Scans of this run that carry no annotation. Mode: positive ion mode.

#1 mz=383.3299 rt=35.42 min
383.332:100% | 55.061:3%

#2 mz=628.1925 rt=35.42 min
355.069:100% | 371.099:80% | 266.997:45% |
281.050:42% | 223.064:30% | 341.022:27% |
207.034:22% | 445.130:20% | 429.076:17% |
404.126:8%

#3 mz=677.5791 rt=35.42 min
677.573:100% | 395.330:13% | 377.319:11% |
331.310:4% | 378.295:2% | 659.561:2% |
659.591:2% | 115.082:2% | 359.293:1% |
115.089:1%

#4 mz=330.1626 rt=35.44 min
312.325:100% | 98.983:47% | 152.064:47% |
106.088:29% | 88.078:18%

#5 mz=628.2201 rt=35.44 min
355.070:100% | 371.101:79% | 267.001:60% |
281.045:44% | 207.032:26% | 223.055:23% |
445.105:19% | 73.049:16% | 297.090:16% |
341.031:15%

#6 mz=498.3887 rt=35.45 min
498.382:100% | 256.817:9% | 81.071:8% |
57.080:2%

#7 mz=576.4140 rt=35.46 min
282.276:100% | 213.091:43%

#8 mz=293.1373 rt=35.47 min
91.055:100% | 149.024:62% | 201.043:45% |
215.051:19% | 275.152:11% | 65.045:10% |
65.038:4% | 121.027:4%

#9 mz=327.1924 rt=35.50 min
98.983:100% | 174.995:38% | 152.060:31% |
228.099:24% | 77.042:21% | 168.044:15% |
80.975:14% | 251.037:12% | 116.072:8% |
228.078:8%

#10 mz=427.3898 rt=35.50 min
95.088:100% | 409.379:92% | 161.131:58% |
81.074:10%

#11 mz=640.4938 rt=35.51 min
283.261:100% | 640.498:60% | 282.246:25% |
282.265:16% | 256.266:12% | 164.927:10% |
283.237:6%

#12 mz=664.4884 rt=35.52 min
664.491:100% | 496.255:16% | 383.129:16% |
608.398:15% | 384.127:13% | 440.206:8% |
618.599:6% | 551.331:6% | 647.438:4% |
215.092:4%

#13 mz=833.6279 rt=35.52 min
646.473:100%

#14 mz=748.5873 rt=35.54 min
748.584:100% | 663.465:69% | 256.823:4%

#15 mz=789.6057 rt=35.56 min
772.594:100% | 71.088:30%

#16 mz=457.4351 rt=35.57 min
366.368:100% | 366.390:29% | 331.320:26% |
349.347:20% | 331.351:20% | 349.367:10% |
83.088:7% | 57.077:5% | 212.223:5% |
366.337:3%

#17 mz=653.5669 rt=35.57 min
653.558:100% | 352.303:20% | 353.291:8% |
116.087:7% | 70.067:2%

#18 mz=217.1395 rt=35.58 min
80.951:100% | 217.136:98% | 91.056:21%

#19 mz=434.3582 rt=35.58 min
388.356:100% | 388.371:65% | 119.087:13% |
388.335:12%

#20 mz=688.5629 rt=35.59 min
483.351:100% | 653.466:94% | 397.210:62% |
483.388:50% | 415.237:49% | 227.123:26% |
397.223:25% | 171.100:19% | 397.240:17% |
653.438:15%

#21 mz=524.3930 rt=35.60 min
524.387:100% | 269.254:57% | 81.068:23% |
81.073:8%

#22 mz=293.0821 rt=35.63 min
91.055:100% | 201.045:37% | 149.025:17% |
65.043:9% | 171.035:9% | 293.079:6% |
174.997:3% | 155.082:3%

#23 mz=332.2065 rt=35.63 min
240.265:100% | 91.059:38% | 91.054:36% |
58.067:29% | 332.209:20%

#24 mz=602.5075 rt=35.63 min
321.338:100% | 539.422:86% | 556.503:66% |
308.299:65% | 295.314:48% | 556.529:22% |
321.319:17% | 254.825:15%

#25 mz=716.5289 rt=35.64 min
716.530:100% | 653.453:6% | 653.430:3%

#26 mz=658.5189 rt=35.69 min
497.392:100% | 497.369:10% | 177.107:4% |
67.055:2%

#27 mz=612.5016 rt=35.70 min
357.074:100% | 612.509:66% | 355.074:54% |
355.059:50% | 595.464:46% | 283.046:45% |
402.986:40% | 281.047:39% | 356.065:29% |
267.007:29%

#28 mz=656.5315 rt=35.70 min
656.533:100% | 399.348:21% | 638.565:20% |
639.523:13% | 509.478:12% | 638.597:7% |
133.085:6% | 89.060:5%

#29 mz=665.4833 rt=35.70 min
609.399:100% | 523.359:90% | 497.273:29%

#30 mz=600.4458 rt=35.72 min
109.095:100% | 80.946:65% | 257.246:38% |
89.058:23%

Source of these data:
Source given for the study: vinegar
Instrument: Agilent 5977B,  TripleTOF5600
Material: commercial vinegar
Project: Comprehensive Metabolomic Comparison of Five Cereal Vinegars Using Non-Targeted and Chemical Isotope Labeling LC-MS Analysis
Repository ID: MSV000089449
